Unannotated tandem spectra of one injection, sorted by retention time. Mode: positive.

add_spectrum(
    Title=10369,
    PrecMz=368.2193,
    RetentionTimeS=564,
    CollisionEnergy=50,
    Mz=[91.7564, 94.9299],
    i=[857, 999]
)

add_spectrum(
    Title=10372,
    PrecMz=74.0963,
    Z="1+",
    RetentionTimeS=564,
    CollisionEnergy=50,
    Mz=[46.0650, 74.0963],
    i=[111, 999]
)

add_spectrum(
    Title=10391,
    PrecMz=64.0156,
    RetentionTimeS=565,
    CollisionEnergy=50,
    Mz=[48.4257, 50.4857, 61.7873],
    i=[999, 920, 945]
)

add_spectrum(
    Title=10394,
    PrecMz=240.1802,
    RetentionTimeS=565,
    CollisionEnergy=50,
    Mz=[54.1584, 75.0342, 135.6256, 152.5600, 204.8033, 214.0266],
    i=[786, 891, 887, 911, 999, 898]
)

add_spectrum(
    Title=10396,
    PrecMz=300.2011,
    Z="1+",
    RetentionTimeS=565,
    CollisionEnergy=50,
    Mz=[73.7248, 77.5365, 96.7404, 161.6599, 217.6025],
    i=[877, 999, 790, 825, 807]
)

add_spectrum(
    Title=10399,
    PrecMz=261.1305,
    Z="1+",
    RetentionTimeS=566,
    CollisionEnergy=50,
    Mz=[76.2586, 135.4223, 183.0406, 261.1344],
    i=[703, 693, 700, 999]
)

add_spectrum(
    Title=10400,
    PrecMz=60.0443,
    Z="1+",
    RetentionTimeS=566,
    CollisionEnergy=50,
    Mz=[42.0337, 43.0178, 47.9491, 60.0443],
    i=[25, 343, 9, 999]
)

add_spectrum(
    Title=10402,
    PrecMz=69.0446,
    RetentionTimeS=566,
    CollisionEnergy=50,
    Mz=[44.0369, 52.4980, 69.0446],
    i=[81, 89, 999]
)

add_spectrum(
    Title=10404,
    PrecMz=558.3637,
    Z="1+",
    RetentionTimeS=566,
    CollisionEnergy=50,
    Mz=[124.5888, 406.9246, 500.1835, 558.3685],
    i=[883, 755, 940, 999]
)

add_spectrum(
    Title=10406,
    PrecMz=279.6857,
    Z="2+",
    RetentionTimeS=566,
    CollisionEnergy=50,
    Mz=[60.0807, 67.0541, 70.0651, 84.0807, 98.0784, 98.0959, 120.0807, 128.1070, 138.0914, 153.6120, 166.0858, 183.1491, 184.1572, 195.1488, 206.1270, 206.1518, 206.6529, 240.1712, 241.1523, 279.6859, 306.2174, 334.2119],
    i=[69, 43, 140, 229, 21, 18, 206, 40, 44, 20, 27, 162, 17, 37, 19, 423, 29, 49, 20, 999, 137, 21]
)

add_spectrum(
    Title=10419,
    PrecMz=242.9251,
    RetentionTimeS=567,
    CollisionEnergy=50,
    Mz=[67.6289, 68.5648, 69.5990, 84.9299, 107.1760, 157.1688, 159.1165],
    i=[999, 922, 938, 819, 943, 878, 875]
)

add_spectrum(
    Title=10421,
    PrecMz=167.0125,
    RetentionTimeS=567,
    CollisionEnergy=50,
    Mz=[63.9817, 84.9596, 87.4526, 88.8597, 94.3511],
    i=[413, 999, 382, 420, 449]
)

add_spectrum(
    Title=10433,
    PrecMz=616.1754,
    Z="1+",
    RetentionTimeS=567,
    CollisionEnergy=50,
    Mz=[83.8913, 160.0864, 177.0854, 304.9532, 483.1283, 497.1424, 498.1501, 557.1629, 616.1789],
    i=[184, 155, 149, 153, 204, 406, 511, 999, 848]
)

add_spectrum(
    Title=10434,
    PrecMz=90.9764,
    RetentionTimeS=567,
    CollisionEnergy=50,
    Mz=[76.7718],
    i=[999]
)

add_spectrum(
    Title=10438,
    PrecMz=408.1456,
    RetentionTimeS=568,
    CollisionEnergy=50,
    Mz=[50.0647, 61.8982, 102.1181, 146.9596, 310.0786, 345.9844],
    i=[737, 794, 683, 672, 707, 999]
)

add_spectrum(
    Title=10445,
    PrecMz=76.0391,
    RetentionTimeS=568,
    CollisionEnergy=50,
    Mz=[48.5309, 76.0393],
    i=[813, 999]
)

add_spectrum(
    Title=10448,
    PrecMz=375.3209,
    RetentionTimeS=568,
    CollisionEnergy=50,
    Mz=[62.3672, 77.2053, 79.6321, 95.1291, 117.9219, 127.5623],
    i=[999, 868, 909, 853, 797, 822]
)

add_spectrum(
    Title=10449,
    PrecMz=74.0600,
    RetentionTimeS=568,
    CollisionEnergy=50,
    Mz=[46.0650, 74.0601],
    i=[999, 49]
)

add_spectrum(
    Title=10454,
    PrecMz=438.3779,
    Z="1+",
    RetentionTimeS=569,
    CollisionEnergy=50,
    Mz=[150.2037, 158.5430, 190.6390, 223.8639, 224.3995, 309.0402],
    i=[903, 999, 829, 918, 944, 994]
)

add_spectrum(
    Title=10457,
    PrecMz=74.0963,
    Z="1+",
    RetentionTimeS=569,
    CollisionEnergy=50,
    Mz=[46.0650, 74.0964],
    i=[106, 999]
)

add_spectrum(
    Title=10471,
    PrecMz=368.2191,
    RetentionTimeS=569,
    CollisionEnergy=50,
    Mz=[53.3159, 60.6143, 94.6030, 96.5831, 171.3722, 175.9285, 214.1401, 248.1833],
    i=[719, 747, 749, 999, 795, 712, 890, 802]
)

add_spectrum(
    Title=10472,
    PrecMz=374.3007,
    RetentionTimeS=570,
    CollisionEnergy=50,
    Mz=[59.9620, 61.8380, 143.7766, 174.4752, 204.7679],
    i=[942, 892, 999, 966, 935]
)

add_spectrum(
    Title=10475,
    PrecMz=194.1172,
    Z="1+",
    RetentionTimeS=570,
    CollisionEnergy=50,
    Mz=[58.0653, 107.0495, 108.9616, 135.0440, 194.1177],
    i=[306, 284, 79, 999, 713]
)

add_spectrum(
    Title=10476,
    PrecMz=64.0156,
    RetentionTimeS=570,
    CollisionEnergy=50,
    Mz=[61.4287],
    i=[999]
)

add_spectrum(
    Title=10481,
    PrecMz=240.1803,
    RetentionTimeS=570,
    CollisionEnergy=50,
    Mz=[132.1211, 165.8673, 196.0405],
    i=[999, 627, 805]
)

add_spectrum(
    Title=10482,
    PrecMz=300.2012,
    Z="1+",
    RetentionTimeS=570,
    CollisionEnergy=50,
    Mz=[64.9046, 116.0594, 239.8827, 300.2044],
    i=[815, 842, 999, 879]
)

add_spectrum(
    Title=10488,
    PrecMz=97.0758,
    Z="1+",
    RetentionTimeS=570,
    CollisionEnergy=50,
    Mz=[97.0758],
    i=[999]
)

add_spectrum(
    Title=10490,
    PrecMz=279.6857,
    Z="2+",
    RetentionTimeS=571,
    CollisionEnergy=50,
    Mz=[60.0806, 67.0541, 70.0651, 84.0807, 99.1043, 120.0806, 128.1071, 138.0916, 153.6122, 166.0859, 183.1490, 183.6501, 195.1493, 206.1270, 206.1517, 206.6532, 240.1707, 250.1494, 279.6859, 306.2168, 334.2116, 499.2958],
    i=[56, 43, 114, 177, 15, 183, 28, 41, 19, 18, 177, 14, 35, 16, 394, 27, 35, 25, 999, 122, 14, 15]
)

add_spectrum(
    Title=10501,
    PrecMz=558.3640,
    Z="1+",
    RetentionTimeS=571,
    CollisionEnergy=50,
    Mz=[84.0810, 228.1805, 451.7867, 499.2949, 558.3701],
    i=[448, 309, 325, 999, 594]
)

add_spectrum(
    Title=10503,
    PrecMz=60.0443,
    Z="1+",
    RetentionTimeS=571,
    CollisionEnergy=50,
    Mz=[42.0338, 43.0178, 60.0443],
    i=[14, 336, 999]
)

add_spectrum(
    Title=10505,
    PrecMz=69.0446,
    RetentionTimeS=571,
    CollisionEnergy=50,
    Mz=[47.0254, 69.0446],
    i=[90, 999]
)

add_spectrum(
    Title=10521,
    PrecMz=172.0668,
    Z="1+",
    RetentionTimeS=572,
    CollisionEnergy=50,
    Mz=[52.3369, 53.6732, 81.0454, 93.5109, 95.0720, 139.4830],
    i=[882, 912, 773, 999, 885, 970]
)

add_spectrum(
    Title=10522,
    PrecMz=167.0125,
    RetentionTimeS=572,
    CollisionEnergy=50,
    Mz=[50.5896, 61.8191, 65.5888, 69.6888, 74.0237, 84.9598, 103.3655],
    i=[319, 342, 312, 328, 719, 999, 309]
)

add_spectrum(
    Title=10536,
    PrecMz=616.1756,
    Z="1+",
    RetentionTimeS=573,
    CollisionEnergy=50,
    Mz=[292.2537, 483.1309, 497.1426, 498.1521, 557.1632, 595.3400, 616.1760],
    i=[137, 164, 274, 723, 713, 172, 999]
)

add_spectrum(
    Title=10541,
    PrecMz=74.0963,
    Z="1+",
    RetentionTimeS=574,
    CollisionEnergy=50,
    Mz=[46.0650, 74.0963],
    i=[104, 999]
)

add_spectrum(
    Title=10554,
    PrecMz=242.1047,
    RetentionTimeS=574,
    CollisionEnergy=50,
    Mz=[70.0653, 88.0756, 89.0792, 100.0956, 131.1178, 132.1218, 155.0367, 242.1053],
    i=[85, 84, 98, 52, 94, 204, 58, 999]
)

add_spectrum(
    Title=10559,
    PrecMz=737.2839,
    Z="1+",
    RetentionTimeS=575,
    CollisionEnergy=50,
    Mz=[157.1334, 261.0877],
    i=[37, 999]
)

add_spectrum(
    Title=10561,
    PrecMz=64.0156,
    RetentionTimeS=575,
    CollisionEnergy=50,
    Mz=[48.3739, 59.7399],
    i=[999, 984]
)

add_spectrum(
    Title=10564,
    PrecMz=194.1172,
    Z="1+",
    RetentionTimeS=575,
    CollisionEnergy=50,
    Mz=[58.0651, 60.0633, 135.0442, 194.1173],
    i=[224, 163, 999, 609]
)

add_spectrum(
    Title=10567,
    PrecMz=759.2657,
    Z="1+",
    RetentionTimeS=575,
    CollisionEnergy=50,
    Mz=[261.0878, 283.0696],
    i=[98, 999]
)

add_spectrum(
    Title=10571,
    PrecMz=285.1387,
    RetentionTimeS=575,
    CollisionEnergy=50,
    Mz=[137.9085, 239.1068, 240.1093, 240.2104, 241.1025, 261.0435],
    i=[151, 245, 904, 158, 999, 155]
)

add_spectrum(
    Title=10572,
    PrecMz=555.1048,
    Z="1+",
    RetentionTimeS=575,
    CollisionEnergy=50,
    Mz=[119.9597, 258.9647, 286.9991, 317.0075],
    i=[53, 74, 68, 999]
)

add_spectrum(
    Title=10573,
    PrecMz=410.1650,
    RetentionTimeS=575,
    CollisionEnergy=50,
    Mz=[59.9015, 131.1178, 212.8605, 239.1057],
    i=[95, 124, 99, 999]
)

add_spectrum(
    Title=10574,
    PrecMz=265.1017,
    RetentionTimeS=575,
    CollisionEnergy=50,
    Mz=[64.5955, 114.0722, 117.2931, 136.5130, 222.5114, 247.0920],
    i=[46, 109, 55, 55, 51, 999]
)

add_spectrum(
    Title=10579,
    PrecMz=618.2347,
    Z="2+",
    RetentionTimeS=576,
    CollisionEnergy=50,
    Mz=[133.6739, 140.4229, 261.0886, 502.2848, 828.3650, 892.3421],
    i=[312, 348, 999, 267, 269, 340]
)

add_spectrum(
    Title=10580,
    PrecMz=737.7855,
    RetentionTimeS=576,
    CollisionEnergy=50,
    Mz=[157.1333, 261.0877, 262.0907],
    i=[42, 999, 58]
)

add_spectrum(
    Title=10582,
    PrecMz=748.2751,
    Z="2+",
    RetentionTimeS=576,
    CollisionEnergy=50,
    Mz=[188.4569, 195.5994, 261.0868, 283.0699, 388.0881, 420.7685, 521.1733, 909.5875],
    i=[115, 99, 762, 999, 102, 105, 130, 118]
)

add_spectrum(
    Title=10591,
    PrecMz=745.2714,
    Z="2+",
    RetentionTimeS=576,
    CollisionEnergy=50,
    Mz=[261.0887, 265.7643, 277.0628, 336.8961, 507.1714, 673.6888, 1057.3180],
    i=[999, 115, 405, 116, 207, 137, 133]
)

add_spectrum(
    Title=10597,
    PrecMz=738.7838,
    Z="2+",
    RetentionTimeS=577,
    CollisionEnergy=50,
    Mz=[157.1339, 261.0878, 262.0908, 263.0845],
    i=[37, 999, 392, 130]
)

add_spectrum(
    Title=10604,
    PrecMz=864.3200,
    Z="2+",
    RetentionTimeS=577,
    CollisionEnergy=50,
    Mz=[156.3732, 177.8493, 205.6194, 228.4237, 251.1948, 261.0875, 262.0883, 277.0611, 437.3430, 499.1889, 1126.4708],
    i=[50, 47, 63, 48, 55, 999, 58, 535, 49, 63, 51]
)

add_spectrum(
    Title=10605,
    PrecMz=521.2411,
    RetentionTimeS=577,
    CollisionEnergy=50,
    Mz=[75.4245, 85.3065, 86.1268, 197.5351, 218.6650, 261.0874, 283.0697],
    i=[46, 52, 49, 53, 58, 76, 999]
)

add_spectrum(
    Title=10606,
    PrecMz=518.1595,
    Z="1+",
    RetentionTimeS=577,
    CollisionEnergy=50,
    Mz=[76.0206, 95.2000, 98.7272, 119.3236, 279.0604],
    i=[582, 677, 667, 647, 999]
)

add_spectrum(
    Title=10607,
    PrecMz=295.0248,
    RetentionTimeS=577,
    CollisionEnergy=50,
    Mz=[94.9066, 223.0029, 252.9816, 274.9965, 293.0135, 295.0255],
    i=[68, 50, 68, 62, 62, 999]
)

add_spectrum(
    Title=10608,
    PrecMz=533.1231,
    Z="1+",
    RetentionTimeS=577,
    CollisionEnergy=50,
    Mz=[230.0239, 267.9767, 294.0070, 295.0264, 296.0241, 297.0222, 298.0218, 337.0506, 339.0469],
    i=[28, 45, 47, 34, 702, 513, 999, 39, 86]
)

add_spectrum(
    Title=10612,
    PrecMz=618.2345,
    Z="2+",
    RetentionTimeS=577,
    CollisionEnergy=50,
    Mz=[172.2002, 261.0870, 272.2848, 560.1469, 568.2269],
    i=[434, 999, 411, 427, 426]
)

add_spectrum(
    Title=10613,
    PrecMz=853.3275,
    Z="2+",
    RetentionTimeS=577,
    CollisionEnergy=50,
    Mz=[239.1060, 277.0619, 305.0106, 967.4138, 1159.9579, 1670.9741],
    i=[999, 501, 83, 90, 96, 104]
)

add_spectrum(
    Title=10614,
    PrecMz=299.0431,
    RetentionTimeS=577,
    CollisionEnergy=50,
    Mz=[59.0604, 97.0646, 100.9385, 132.9382, 299.0468],
    i=[906, 572, 583, 566, 999]
)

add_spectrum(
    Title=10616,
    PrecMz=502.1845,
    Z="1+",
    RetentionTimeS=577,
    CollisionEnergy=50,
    Mz=[190.8859, 239.1060, 247.0916, 263.0859, 265.1030, 391.7740],
    i=[38, 361, 999, 135, 87, 37]
)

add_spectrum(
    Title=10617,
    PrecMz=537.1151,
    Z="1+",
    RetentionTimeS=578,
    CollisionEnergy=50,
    Mz=[154.9322, 296.0247, 297.0236, 298.0228, 299.0172, 498.1086, 512.9053, 537.1188],
    i=[41, 89, 371, 182, 999, 42, 45, 136]
)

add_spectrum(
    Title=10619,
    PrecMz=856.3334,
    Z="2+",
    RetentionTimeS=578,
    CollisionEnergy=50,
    Mz=[152.4530, 261.0878, 354.6468, 770.3141],
    i=[165, 999, 157, 187]
)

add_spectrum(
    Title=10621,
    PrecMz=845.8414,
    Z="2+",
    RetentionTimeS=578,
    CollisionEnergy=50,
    Mz=[192.4395, 228.4226, 239.1060, 261.0880, 499.1832, 613.3937, 669.9544],
    i=[129, 144, 999, 712, 192, 146, 139]
)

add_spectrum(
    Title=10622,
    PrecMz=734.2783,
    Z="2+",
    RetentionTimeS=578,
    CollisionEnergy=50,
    Mz=[239.1066, 277.0537, 295.0622, 388.9795, 389.0432, 496.2569, 515.1512],
    i=[999, 531, 97, 94, 100, 88, 653]
)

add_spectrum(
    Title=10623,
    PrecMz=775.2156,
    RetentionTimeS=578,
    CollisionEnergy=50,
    Mz=[296.0239, 297.0228, 298.0233, 299.0158, 299.0456, 397.3253, 454.0532, 533.4567, 536.1270, 537.1245],
    i=[403, 999, 397, 701, 890, 150, 124, 143, 131, 399]
)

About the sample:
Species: Homo sapiens (uninfected)
Acquired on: Thermo Orbitrap Exploris 240
Treatment: vehicle (DMSO)
Health: uninfected
Material: red blood cells
Time: 8 h
Sample: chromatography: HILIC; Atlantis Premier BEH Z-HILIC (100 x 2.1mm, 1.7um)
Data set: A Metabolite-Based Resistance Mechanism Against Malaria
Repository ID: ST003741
